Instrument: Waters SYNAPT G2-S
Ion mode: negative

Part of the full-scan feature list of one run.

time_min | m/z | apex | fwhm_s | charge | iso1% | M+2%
19.24 | 658.358 | 3.9e2 | 17 | - | - | -
19.24 | 249.034 | 3.8e2 | 209 | - | - | -
19.24 | 208.991 | 2.9e2 | 64 | - | - | -
19.24 | 341.136 | 2.3e2 | 58 | - | - | -
19.24 | 287.149 | 2.3e2 | 64 | - | - | -
19.29 | 382.166 | 2.9e2 | 38 | - | - | -
19.29 | 299.916 | 2.6e2 | 26 | - | - | -
19.29 | 782.769 | 1.9e2 | 37 | - | - | -
19.37 | 594.807 | 4.5e2 | 32 | - | - | -
19.37 | 740.789 | 4.0e2 | 14 | - | - | -
19.37 | 265.951 | 4.0e2 | 67 | - | - | -
19.37 | 444.872 | 4.0e2 | 64 | - | - | -
19.37 | 390.870 | 3.6e2 | 14 | - | - | -
19.37 | 714.793 | 3.6e2 | 20 | - | - | -
19.37 | 512.852 | 3.4e2 | 26 | - | - | -
19.37 | 808.770 | 3.1e2 | 14 | - | - | -
19.37 | 290.947 | 2.2e2 | 20 | - | - | -
19.37 | 584.778 | 1.8e2 | 14 | - | - | -
19.42 | 254.917 | 4.0e2 | 12 | - | - | -
19.42 | 446.887 | 4.0e2 | 23 | - | - | -
19.42 | 333.931 | 3.7e2 | 29 | - | - | -
19.42 | 234.159 | 1.7e2 | 18 | - | - | -
19.47 | 186.937 | 4.1e2 | 18 | - | - | -
19.47 | 104.047 | 2.6e2 | 12 | - | - | -
19.47 | 356.908 | 2.0e2 | 18 | - | - | -
19.52 | 352.911 | 2.0e2 | 12 | - | - | -
19.57 | 116.997 | 2.7e2 | 18 | - | - | -
19.67 | 202.999 | 1.7e2 | 12 | - | - | -
